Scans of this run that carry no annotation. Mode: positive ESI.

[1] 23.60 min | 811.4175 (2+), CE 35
666.1085 <280>
666.9254 <66>
680.0944 <906>
681.1237 <133>
722.6085 <239>
727.5990 <93>
736.2687 <664>
736.9379 <999>
788.0353 <220>
793.1199 <141>
794.2383 <70>
1065.3779 <130>
1066.4396 <90>
1164.4563 <266>
1165.4717 <232>
1166.4680 <80>
1221.4041 <143>
1222.4346 <116>

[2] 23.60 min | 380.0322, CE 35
310.1302 <79>
311.0226 <223>
311.9575 <999>

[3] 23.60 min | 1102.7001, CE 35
339.1805 <66>
340.2832 <61>
391.1721 <54>
485.3653 <191>
486.3120 <194>
487.2794 <82>
504.1932 <58>
607.0894 <70>
608.2517 <108>
647.1567 <154>
648.2975 <341>
665.2504 <846>
666.2546 <999>
745.3585 <55>
893.2137 <117>
989.3812 <56>
1044.2913 <281>
1084.4110 <460>

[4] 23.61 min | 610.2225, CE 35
174.1178 <35>
195.1170 <147>
224.1958 <41>
236.1976 <102>
336.3002 <28>
365.2255 <143>
366.2284 <40>
368.1758 <107>
369.1885 <27>
397.2194 <965>
398.2164 <227>
413.1313 <29>
436.1153 <119>
437.1255 <32>
448.2098 <999>
449.2172 <241>
577.2520 <267>
578.2120 <96>

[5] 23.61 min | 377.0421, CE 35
307.9856 <720>
308.9875 <999>

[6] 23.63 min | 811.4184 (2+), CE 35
666.0515 <246>
680.0217 <756>
680.9689 <119>
722.2865 <86>
722.9868 <108>
727.6205 <56>
736.5445 <999>
737.4376 <236>
788.0919 <184>
793.7135 <65>
994.3130 <63>
1065.4001 <106>
1066.4211 <73>
1164.4670 <180>
1165.4785 <181>
1166.5393 <50>
1221.4448 <87>
1222.4949 <84>

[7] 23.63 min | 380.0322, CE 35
310.1352 <132>
311.1683 <461>
311.9842 <999>

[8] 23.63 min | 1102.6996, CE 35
339.2154 <112>
485.2639 <210>
486.2280 <329>
487.2596 <64>
504.3924 <57>
607.2693 <64>
608.2427 <171>
647.2745 <278>
648.3671 <325>
665.1948 <883>
666.1817 <999>
874.3492 <64>
892.6333 <88>
971.4867 <55>
989.3723 <90>
1044.3230 <400>
1074.4949 <87>
1084.4744 <568>

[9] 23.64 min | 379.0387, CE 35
309.9930 <551>
310.9788 <999>

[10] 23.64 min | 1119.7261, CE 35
521.2605 <119>
688.1707 <319>
749.5776 <251>
780.3655 <250>
811.9563 <107>
817.3977 <195>
943.5317 <999>
1075.5312 <402>

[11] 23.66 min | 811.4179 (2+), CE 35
666.0885 <217>
679.7396 <345>
680.3442 <345>
680.9954 <73>
722.5943 <167>
728.0078 <69>
736.5179 <999>
737.5613 <176>
787.7498 <68>
788.4568 <109>
793.1643 <84>
994.3751 <60>
1065.4368 <82>
1066.4431 <71>
1164.4661 <214>
1165.5247 <141>
1221.4377 <90>
1222.5292 <73>

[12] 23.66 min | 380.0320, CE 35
310.1167 <121>
311.1906 <409>
311.9858 <999>

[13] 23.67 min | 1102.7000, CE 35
339.1642 <115>
485.3685 <85>
486.2055 <188>
607.1599 <60>
608.3170 <89>
647.2915 <142>
648.3985 <326>
665.1555 <663>
666.2662 <999>
746.3475 <49>
834.1499 <61>
892.5181 <85>
893.4736 <62>
971.4592 <69>
989.5022 <71>
1043.6641 <65>
1044.3658 <253>
1084.4707 <378>

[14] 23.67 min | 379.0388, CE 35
309.9326 <999>
310.9265 <572>

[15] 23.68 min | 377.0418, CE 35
307.9852 <494>
309.0566 <999>

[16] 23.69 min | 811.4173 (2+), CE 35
665.8098 <213>
666.4835 <227>
679.7086 <522>
680.4529 <605>
722.5955 <308>
727.5505 <69>
736.2326 <846>
736.9429 <999>
788.1027 <233>
793.0784 <107>
793.8491 <94>
994.3598 <67>
1065.3535 <136>
1066.4453 <94>
1164.4795 <300>
1165.4589 <243>
1221.4944 <178>
1222.4924 <133>

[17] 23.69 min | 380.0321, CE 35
310.0917 <83>
311.1209 <300>
311.9712 <999>

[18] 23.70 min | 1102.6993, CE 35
339.0903 <144>
485.2167 <148>
486.2755 <198>
487.1616 <83>
504.1499 <82>
607.1124 <96>
608.2789 <84>
647.3199 <222>
648.2944 <340>
665.2928 <735>
666.3219 <999>
875.2350 <48>
892.3026 <93>
893.2585 <91>
971.4578 <50>
989.4709 <78>
1044.4120 <272>
1084.4530 <529>

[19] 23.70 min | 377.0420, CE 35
307.9831 <551>
308.9831 <999>

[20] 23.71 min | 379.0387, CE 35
309.9550 <679>
310.9290 <999>

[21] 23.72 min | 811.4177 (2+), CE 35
666.0906 <235>
680.0626 <724>
680.9753 <103>
722.5953 <182>
727.7361 <83>
736.5795 <999>
737.4614 <167>
787.7696 <86>
788.4803 <97>
793.0070 <71>
994.4922 <46>
1065.3765 <82>
1066.3486 <58>
1164.4751 <176>
1165.4490 <137>
1166.4692 <50>
1221.4884 <91>
1222.4156 <65>

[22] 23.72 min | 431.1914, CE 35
197.0979 <230>
233.1052 <192>
267.1904 <124>
279.3069 <162>
297.2534 <162>
341.1479 <522>
342.3332 <585>
349.7141 <156>
359.2493 <261>
377.1023 <213>
385.0693 <139>
386.3263 <162>
387.1720 <137>
394.0650 <206>
403.2039 <130>
412.3046 <463>
413.0115 <999>
413.9410 <149>

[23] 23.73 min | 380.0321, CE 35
310.0333 <91>
311.1742 <396>
311.9941 <999>

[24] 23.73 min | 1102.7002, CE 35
339.2057 <127>
485.3066 <161>
486.2403 <232>
487.2191 <57>
504.3349 <76>
536.3508 <74>
607.2651 <83>
608.1715 <146>
647.1674 <232>
648.2310 <257>
665.2908 <732>
666.2324 <999>
892.4362 <53>
893.4703 <54>
971.5157 <121>
989.3811 <82>
1044.5090 <265>
1084.6189 <362>

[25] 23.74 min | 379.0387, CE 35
309.9644 <999>
310.9621 <473>

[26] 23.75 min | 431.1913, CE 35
233.1957 <304>
243.0316 <80>
251.2556 <101>
310.2603 <145>
313.6790 <132>
331.2011 <100>
332.2925 <84>
333.3126 <187>
341.1144 <94>
343.1636 <143>
344.1599 <127>
359.1514 <147>
377.0007 <163>
387.2468 <373>
395.0242 <231>
413.1189 <999>
414.0180 <145>
415.9993 <114>

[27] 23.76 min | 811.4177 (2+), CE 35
666.1060 <256>
680.0784 <675>
680.9456 <109>
722.5628 <176>
727.6804 <73>
736.5250 <999>
737.3672 <201>
788.0190 <146>
788.8846 <49>
793.5176 <71>
994.4229 <50>
1065.3816 <98>
1066.4082 <67>
1164.4672 <200>
1165.4639 <132>
1166.4541 <50>
1221.5142 <111>
1222.4828 <87>

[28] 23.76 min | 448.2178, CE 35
163.0695 <98>
169.2211 <93>
189.9301 <72>
195.1975 <946>
232.9337 <323>
236.0565 <302>
251.0991 <499>
301.2039 <95>
307.2472 <73>
341.9812 <125>
396.9601 <81>
404.6958 <113>
412.1395 <119>
416.0800 <112>
429.2109 <217>
429.9073 <268>
430.6961 <999>
434.7847 <244>

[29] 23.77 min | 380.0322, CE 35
309.9766 <98>
311.1634 <439>
311.9947 <999>

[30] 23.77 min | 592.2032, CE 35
177.1658 <234>
344.1884 <999>

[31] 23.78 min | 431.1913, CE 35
165.1743 <187>
247.0329 <192>
272.9135 <221>
291.2229 <173>
305.1686 <275>
307.8545 <263>
312.3803 <556>
335.2224 <186>
341.1431 <258>
359.0799 <946>
377.1971 <252>
387.2444 <311>
389.4468 <239>
395.2030 <485>
401.2017 <204>
412.2637 <548>
413.1029 <999>
416.6959 <174>

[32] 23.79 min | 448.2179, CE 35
163.0324 <162>
195.2400 <999>
215.1439 <96>
233.1090 <124>
236.2651 <292>
251.1350 <397>
268.8916 <206>
286.2328 <119>
320.0672 <84>
376.1816 <78>
385.3275 <75>
412.4062 <125>
416.1652 <117>
420.1674 <123>
429.1888 <79>
429.8906 <88>
430.5262 <553>
439.0814 <78>

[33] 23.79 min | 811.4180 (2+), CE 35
665.7950 <119>
666.5672 <156>
679.7799 <430>
680.4587 <475>
722.2999 <97>
723.0062 <128>
736.5594 <999>
737.3820 <254>
788.0701 <203>
793.6700 <68>
994.4119 <60>
1065.4443 <85>
1066.4291 <79>
1164.3979 <202>
1165.4155 <160>
1166.4292 <50>
1221.4828 <117>
1222.4758 <88>

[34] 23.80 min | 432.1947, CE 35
215.1472 <134>
236.2106 <138>
246.2956 <222>
250.8302 <155>
258.0250 <127>
293.2573 <245>
348.2997 <165>
358.9696 <237>
360.0346 <254>
376.8604 <169>
396.3474 <159>
397.3407 <199>
400.2191 <175>
413.2948 <631>
414.0367 <999>
414.7462 <130>
418.2419 <124>
422.9979 <665>

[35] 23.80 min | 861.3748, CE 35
297.2132 <566>
339.8935 <519>
372.1807 <999>
387.2432 <488>
504.3801 <243>
591.4942 <391>
660.4299 <339>
704.8811 <566>
727.7545 <432>
728.4128 <423>
736.7879 <929>
745.4579 <441>
801.2830 <230>
807.0228 <351>
815.2974 <230>
825.1606 <415>
829.2589 <245>
843.1949 <627>

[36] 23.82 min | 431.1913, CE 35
238.9554 <294>
244.9469 <237>
247.2724 <475>
250.7548 <176>
263.1556 <257>
268.9399 <369>
300.1971 <341>
309.0935 <163>
323.3095 <257>
334.9594 <331>
341.1838 <277>
359.3177 <279>
367.3864 <190>
374.1593 <145>
395.2105 <576>
400.3990 <246>
412.2503 <219>
413.1755 <999>

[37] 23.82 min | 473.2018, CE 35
147.0682 <28>
149.1710 <57>
165.1405 <39>
179.0115 <61>
189.2181 <156>
207.2413 <726>
213.1570 <32>
225.1319 <999>
249.2736 <66>
261.2154 <31>
301.2594 <34>
409.1986 <45>
419.2233 <36>
427.2235 <25>
437.1392 <207>
441.2127 <24>
454.9707 <248>
463.0888 <47>

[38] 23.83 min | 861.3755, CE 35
340.3793 <212>
367.0966 <155>
538.8375 <295>
568.4162 <222>
613.2910 <321>
720.4779 <373>
727.4987 <265>
732.2838 <218>
765.1498 <219>
770.4761 <401>
777.8896 <257>
787.3079 <161>
793.7391 <999>
797.4049 <400>
819.7225 <276>
829.0567 <225>
829.7488 <245>
842.8383 <638>

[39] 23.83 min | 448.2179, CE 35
163.0317 <65>
167.1017 <62>
169.1637 <182>
195.1102 <999>
233.2293 <447>
250.9014 <614>
263.3228 <80>
268.1177 <152>
269.0408 <197>
285.0785 <210>
286.1458 <293>
298.1176 <88>
338.1371 <112>
412.2309 <197>
419.3421 <65>
430.4194 <747>
431.1038 <67>
439.2400 <149>

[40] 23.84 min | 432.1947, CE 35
265.1977 <106>
269.2180 <110>
278.3272 <174>
301.3016 <240>
302.3118 <130>
310.3360 <108>
318.0403 <118>
357.3169 <241>
371.0008 <85>
373.1320 <244>
377.1778 <244>
381.0549 <79>
396.2715 <212>
396.9851 <91>
404.9545 <75>
413.7829 <999>
414.4769 <452>
415.1175 <98>

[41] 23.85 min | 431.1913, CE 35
171.1330 <409>
221.1024 <286>
287.1832 <237>
297.9478 <439>
310.3605 <652>
317.1719 <422>
332.2994 <999>
338.2078 <260>
342.0655 <543>
359.3449 <517>
361.2254 <381>
367.3609 <273>
370.9894 <275>
374.3147 <300>
384.3167 <463>
387.0613 <507>
394.0240 <354>
413.2403 <987>

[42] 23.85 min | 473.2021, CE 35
146.9654 <62>
149.1847 <75>
167.0121 <145>
179.1454 <110>
189.1017 <112>
207.1201 <626>
225.0507 <999>
247.0305 <37>
249.2216 <121>
261.2858 <54>
279.0854 <46>
301.3172 <44>
309.2405 <38>
393.1430 <51>
406.9157 <38>
419.2837 <84>
437.1371 <297>
455.2832 <360>

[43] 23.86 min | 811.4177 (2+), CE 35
666.1192 <237>
666.9147 <63>
679.7449 <295>
680.4677 <526>
722.6819 <178>
727.6247 <69>
736.6082 <999>
737.4131 <158>
787.8212 <83>
788.4752 <148>
793.1416 <57>
994.4777 <60>
1065.3737 <73>
1066.3655 <70>
1164.4642 <174>
1165.4825 <179>
1221.4270 <89>
1222.4624 <86>

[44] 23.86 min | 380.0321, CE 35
310.0044 <52>
311.1275 <190>
311.9880 <999>

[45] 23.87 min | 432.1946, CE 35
146.9700 <71>
185.2099 <59>
209.8851 <75>
232.9487 <155>
260.2669 <92>
275.1035 <171>
286.0626 <55>
300.1944 <105>
378.3424 <76>
378.9917 <56>
395.4723 <146>
396.4681 <314>
397.2971 <368>
400.3181 <96>
401.7327 <367>
413.6939 <694>
414.4202 <999>
418.2314 <151>

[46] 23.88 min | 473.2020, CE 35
149.1621 <103>
167.0729 <115>
183.1122 <45>
189.2380 <94>
207.1494 <432>
225.1268 <999>
249.0594 <98>
255.3082 <46>
315.2028 <56>
393.3405 <74>
409.3891 <84>
411.1161 <84>
419.2547 <58>
427.3080 <72>
436.6541 <164>
437.3503 <221>
454.8202 <332>
455.4771 <71>

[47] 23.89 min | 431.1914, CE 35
177.0828 <338>
179.1927 <291>
257.2488 <339>
266.1319 <999>
285.2589 <324>
302.2654 <479>
308.1460 <324>
313.1319 <306>
341.0820 <323>
369.3570 <325>
387.2326 <420>
389.1492 <468>
397.9900 <460>
403.1242 <337>
413.3183 <885>
415.1876 <977>
422.0895 <413>
423.3793 <460>

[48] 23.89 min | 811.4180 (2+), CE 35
665.8019 <152>
666.4450 <132>
680.0225 <674>
680.9566 <133>
722.3387 <103>
723.1201 <94>
727.6199 <55>
736.5592 <999>
737.5089 <149>
788.0920 <159>
793.0923 <77>
994.3729 <51>
1065.3794 <81>
1066.4045 <57>
1164.4360 <204>
1165.4673 <144>
1221.4304 <106>
1222.4125 <87>

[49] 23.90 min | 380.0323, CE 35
310.0746 <84>
311.1609 <322>
311.9398 <999>

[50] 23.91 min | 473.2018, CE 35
149.1406 <85>
167.0120 <97>
207.1738 <491>
225.1439 <999>
247.2655 <68>
261.1286 <106>
393.1974 <175>
409.1891 <111>
410.6964 <86>
413.2085 <76>
415.1949 <89>
419.0751 <229>
427.3626 <125>
436.3364 <97>
437.0137 <332>
445.3491 <87>
455.0233 <560>
458.3327 <100>

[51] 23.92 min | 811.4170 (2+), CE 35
666.1481 <260>
679.7056 <267>
680.4689 <556>
722.6812 <183>
723.5440 <61>
728.0219 <86>
736.5696 <999>
737.3531 <259>
788.2005 <125>
793.4091 <75>
995.4662 <48>
1065.3771 <88>
1066.4825 <85>
1164.4629 <165>
1165.4720 <176>
1166.5736 <50>
1221.3767 <67>
1222.4613 <112>

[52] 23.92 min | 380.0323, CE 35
310.0324 <75>
311.1034 <310>
311.9568 <999>

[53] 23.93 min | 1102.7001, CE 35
485.2610 <243>
486.1694 <340>
487.1628 <115>
514.3756 <63>
607.2076 <113>
608.3389 <74>
632.4335 <78>
647.1458 <187>
648.3353 <340>
665.2417 <942>
666.2289 <999>
891.4272 <75>
892.4283 <84>
893.3827 <101>
989.3430 <110>
1044.4485 <213>
1083.8069 <95>
1084.4240 <435>

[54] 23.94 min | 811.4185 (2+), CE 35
665.7911 <182>
666.5229 <196>
680.0207 <999>
680.9296 <215>
722.5792 <294>
727.6208 <92>
736.3660 <868>
737.0574 <804>
787.9908 <226>
789.0137 <81>
793.5345 <108>
1065.3899 <130>
1066.4524 <106>
1164.4810 <285>
1165.4764 <212>
1166.4877 <88>
1221.4926 <155>
1222.5564 <109>

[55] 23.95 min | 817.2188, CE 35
289.2133 <70>
309.2293 <326>
332.0355 <127>
347.1842 <999>
500.4341 <150>
515.2640 <92>
552.2968 <95>
557.2880 <111>
592.3491 <72>
655.4833 <218>
672.8447 <188>
683.6896 <77>
686.7429 <512>
769.9042 <87>
770.9122 <110>
788.6512 <131>
795.5949 <158>
799.0766 <125>

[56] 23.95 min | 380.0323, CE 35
309.9811 <107>
310.9876 <344>
311.9353 <999>

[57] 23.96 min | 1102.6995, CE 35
339.3669 <78>
357.1965 <50>
485.2892 <155>
486.2945 <208>
487.1711 <66>
504.1016 <67>
514.6088 <52>
536.1002 <62>
607.3008 <108>
608.2789 <149>
647.1893 <230>
648.2256 <381>
665.2463 <609>
666.2589 <999>
892.3983 <107>
971.3920 <100>
1044.1567 <201>
1084.4934 <398>

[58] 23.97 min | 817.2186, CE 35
309.0781 <494>
317.2071 <59>
332.1921 <153>
347.2134 <999>
437.0458 <71>
438.1404 <45>
473.4086 <40>
494.0476 <42>
509.0698 <116>
569.1456 <48>
587.1142 <43>
592.4882 <43>
687.0409 <163>
703.1180 <52>
720.7032 <135>
743.3559 <131>
790.1794 <49>
800.3035 <138>

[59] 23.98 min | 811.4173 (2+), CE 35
666.1042 <270>
666.9775 <73>
679.7297 <418>
680.4533 <756>
722.6006 <201>
727.5085 <67>
736.2304 <453>
736.9669 <999>
788.1404 <170>
793.7593 <116>
994.4255 <70>
1065.4094 <110>
1066.4841 <109>
1164.4438 <235>
1165.4316 <221>
1166.4385 <93>
1221.5283 <123>
1222.4636 <121>

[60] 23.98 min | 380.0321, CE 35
309.9930 <88>
311.0170 <303>
311.9507 <999>

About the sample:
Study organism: Spinacia oleracea
MS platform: LTQ-FT (Thermo Fisher Scientific)
Sample: cultivar: Nihon; organism: Spinacia oleracea; tissue: leaf
